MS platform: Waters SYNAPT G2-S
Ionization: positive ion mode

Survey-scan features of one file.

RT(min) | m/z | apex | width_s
1.15 | 268.968 | 1.4e3 | 15
1.15 | 152.032 | 5.6e2 | 20
1.15 | 193.928 | 5.2e2 | 36
1.15 | 280.094 | 4.2e2 | 40
1.20 | 184.095 | 1.3e3 | 20
1.20 | 198.073 | 1.2e3 | 20
1.20 | 267.076 | 9.2e2 | 20
1.20 | 280.088 | 9.1e2 | 15
1.20 | 121.075 | 5.9e2 | 20
1.20 | 383.033 | 4.8e2 | 20
1.20 | 406.094 | 4.8e2 | 36
1.20 | 158.960 | 3.0e2 | 33
1.26 | 136.930 | 2.0e3 | 53
1.26 | 185.091 | 1.7e3 | 20
1.26 | 197.055 | 1.5e3 | 15
1.26 | 167.081 | 1.4e3 | 15
1.26 | 113.963 | 1.2e3 | 48
1.26 | 222.036 | 9.2e2 | 20
1.26 | 151.049 | 7.3e2 | 28
1.26 | 375.184 | 6.3e2 | 20
1.26 | 115.038 | 4.9e2 | 28
1.26 | 276.178 | 4.8e2 | 20
1.26 | 153.910 | 4.0e2 | 23
1.34 | 156.137 | 1.8e3 | 16
1.34 | 185.040 | 1.4e3 | 12
1.34 | 151.060 | 1.3e3 | 20
1.34 | 234.040 | 1.3e3 | 16
1.34 | 253.114 | 1.1e3 | 23
1.34 | 269.159 | 1.0e3 | 23
1.34 | 227.048 | 2.9e2 | 20
1.34 | 117.934 | 2.4e2 | 16
1.40 | 143.081 | 2.0e3 | 23
1.40 | 137.022 | 8.3e2 | 16
1.40 | 196.962 | 3.2e2 | 40
1.48 | 112.075 | 2.2e3 | 16
1.48 | 187.056 | 1.8e3 | 20
1.48 | 166.121 | 1.7e3 | 12
1.48 | 187.107 | 1.5e3 | 20
1.48 | 148.038 | 1.1e3 | 23
1.48 | 144.991 | 7.8e2 | 25
1.48 | 141.958 | 5.8e2 | 36
1.48 | 164.984 | 5.4e2 | 16
1.53 | 279.091 | 2.1e3 | 44
1.53 | 159.064 | 1.8e3 | 25
1.53 | 155.080 | 1.5e3 | 23
1.53 | 322.036 | 1.4e3 | 13
1.53 | 195.911 | 9.9e2 | 25
1.53 | 190.932 | 4.6e2 | 28
1.53 | 151.921 | 3.4e2 | 24
1.53 | 125.985 | 3.0e2 | 28
1.61 | 227.124 | 1.4e3 | 20
1.61 | 289.087 | 1.3e3 | 12
1.61 | 264.973 | 1.1e3 | 12
1.67 | 244.061 | 1.5e3 | 32
1.67 | 137.987 | 1.1e3 | 40
1.81 | 269.057 | 1.6e3 | 32
1.81 | 163.085 | 1.1e3 | 15
1.87 | 222.111 | 2.0e3 | 29
1.87 | 204.085 | 1.8e3 | 17
1.87 | 162.090 | 1.4e3 | 20
1.87 | 236.126 | 1.3e3 | 22
1.95 | 156.101 | 2.1e3 | 37
1.95 | 155.069 | 2.0e3 | 20
1.95 | 169.048 | 2.0e3 | 17
1.95 | 145.062 | 2.0e3 | 29
1.95 | 141.054 | 2.0e3 | 20
1.95 | 367.097 | 2.0e3 | 20
1.95 | 151.085 | 2.0e3 | 17
1.95 | 250.105 | 1.9e3 | 32
1.95 | 179.080 | 1.7e3 | 20
1.95 | 567.125 | 1.6e3 | 20
1.95 | 292.115 | 1.2e3 | 53
1.95 | 264.120 | 1.2e3 | 71
1.95 | 413.101 | 1.2e3 | 32
2.01 | 248.127 | 2.2e3 | 20
2.01 | 453.096 | 2.0e3 | 37
2.01 | 252.121 | 2.0e3 | 46
2.01 | 191.068 | 2.0e3 | 57
2.01 | 257.097 | 1.9e3 | 29
2.01 | 234.111 | 1.8e3 | 20
2.01 | 253.067 | 1.8e3 | 32
2.01 | 230.080 | 9.5e2 | 49
2.09 | 205.046 | 2.2e3 | 25
2.09 | 133.085 | 2.0e3 | 25
2.09 | 119.048 | 1.8e3 | 20
2.09 | 303.132 | 1.7e3 | 37
2.09 | 439.117 | 1.7e3 | 34
2.09 | 183.063 | 1.7e3 | 32
2.09 | 437.101 | 1.6e3 | 34
2.09 | 280.115 | 1.5e3 | 49
2.09 | 161.059 | 1.3e3 | 54
2.15 | 161.095 | 1.9e3 | 32
2.15 | 121.064 | 1.9e3 | 46
2.15 | 135.079 | 1.9e3 | 32
2.15 | 251.161 | 1.8e3 | 25
2.15 | 469.199 | 1.7e3 | 49
2.15 | 189.090 | 1.5e3 | 94
2.15 | 175.110 | 1.3e3 | 81
2.21 | 235.056 | 2.1e3 | 37
2.21 | 443.148 | 1.3e3 | 62
2.29 | 441.133 | 1.9e3 | 44
2.35 | 313.160 | 2.0e3 | 34
2.35 | 305.096 | 1.9e3 | 36
2.35 | 421.107 | 1.7e3 | 32
2.35 | 429.168 | 1.6e3 | 36
2.35 | 253.103 | 1.4e3 | 41
2.35 | 290.101 | 1.3e3 | 36
2.35 | 436.121 | 1.2e3 | 29
2.43 | 219.099 | 1.6e3 | 41
2.43 | 137.095 | 1.5e3 | 41
2.43 | 209.152 | 1.4e3 | 37
2.43 | 191.141 | 1.4e3 | 32
2.43 | 311.180 | 1.4e3 | 20
2.43 | 290.138 | 9.8e2 | 60
2.43 | 221.115 | 9.0e2 | 61
2.43 | 191.001 | 8.4e2 | 24
2.49 | 373.143 | 2.1e3 | 57
2.49 | 207.136 | 1.8e3 | 32
2.49 | 283.150 | 1.6e3 | 20
2.49 | 189.126 | 1.4e3 | 40
2.49 | 201.163 | 1.1e3 | 65
2.49 | 297.164 | 6.8e2 | 57
2.57 | 195.100 | 2.0e3 | 15
2.57 | 365.118 | 1.7e3 | 42
2.57 | 177.090 | 1.3e3 | 66
2.57 | 261.109 | 1.0e3 | 40
2.57 | 223.131 | 9.9e2 | 20
2.57 | 309.164 | 8.9e2 | 52
2.57 | 237.109 | 8.1e2 | 44
2.57 | 453.132 | 8.1e2 | 24
2.63 | 200.069 | 2.2e3 | 28
2.63 | 172.975 | 1.6e3 | 25
2.63 | 219.136 | 1.4e3 | 15
2.63 | 141.017 | 1.4e3 | 32
2.63 | 199.145 | 1.3e3 | 35
2.63 | 161.131 | 9.7e2 | 28
2.69 | 315.122 | 1.8e3 | 24
2.69 | 299.143 | 1.5e3 | 37
2.69 | 303.082 | 1.5e3 | 41
2.69 | 301.071 | 7.6e2 | 45
2.69 | 443.126 | 7.3e2 | 28
2.77 | 331.227 | 2.1e3 | 17
2.77 | 193.084 | 2.1e3 | 33
2.77 | 175.074 | 1.4e3 | 44
2.77 | 203.068 | 1.4e3 | 54
2.77 | 159.116 | 1.3e3 | 74
2.77 | 231.099 | 1.1e3 | 85
2.77 | 145.064 | 1.1e3 | 40
2.77 | 217.121 | 9.0e2 | 57
2.77 | 128.061 | 8.8e2 | 52
2.77 | 306.133 | 8.0e2 | 37
2.77 | 157.100 | 6.9e2 | 57
2.82 | 163.111 | 1.1e3 | 45
2.82 | 208.098 | 6.9e2 | 37
2.82 | 169.099 | 6.2e2 | 45
2.82 | 333.095 | 5.5e2 | 17
2.90 | 123.116 | 5.2e2 | 69
2.90 | 379.170 | 5.0e2 | 25
2.90 | 232.094 | 4.6e2 | 28
2.96 | 301.110 | 2.0e3 | 12
2.96 | 166.084 | 1.8e3 | 28
2.96 | 175.147 | 1.2e3 | 65
2.96 | 451.155 | 1.2e3 | 25
2.96 | 287.088 | 9.2e2 | 20
2.96 | 219.173 | 7.8e2 | 28
2.96 | 273.110 | 7.6e2 | 68
2.96 | 374.250 | 6.9e2 | 28
3.04 | 455.220 | 1.4e3 | 37
3.04 | 396.165 | 1.3e3 | 17
3.04 | 307.149 | 8.9e2 | 24
3.04 | 252.121 | 8.8e2 | 20
3.04 | 414.265 | 7.1e2 | 106
3.04 | 116.070 | 7.1e2 | 48
3.04 | 349.122 | 6.8e2 | 37
3.04 | 182.057 | 5.8e2 | 96
3.04 | 380.201 | 5.1e2 | 40
3.10 | 243.118 | 2.2e3 | 15
3.10 | 421.143 | 1.6e3 | 62
3.10 | 173.095 | 1.1e3 | 24
3.10 | 189.053 | 8.5e2 | 73
3.10 | 357.150 | 7.7e2 | 48
3.16 | 193.048 | 2.0e3 | 12
3.16 | 469.165 | 2.0e3 | 24
3.16 | 411.162 | 1.3e3 | 37
3.24 | 187.110 | 2.1e3 | 20
3.24 | 203.141 | 7.6e2 | 16
3.24 | 132.080 | 6.1e2 | 25
3.24 | 357.184 | 4.3e2 | 25
3.30 | 327.101 | 2.0e3 | 37
3.30 | 165.090 | 1.9e3 | 32
3.30 | 295.093 | 1.8e3 | 28
3.30 | 313.103 | 1.0e3 | 28
3.30 | 293.170 | 5.1e2 | 36
3.30 | 261.128 | 4.4e2 | 160
3.38 | 229.139 | 1.7e3 | 28
3.38 | 291.118 | 1.3e3 | 16
3.38 | 259.094 | 1.2e3 | 36
3.38 | 225.122 | 1.0e3 | 32
3.38 | 429.111 | 9.1e2 | 32
3.38 | 272.089 | 6.2e2 | 16
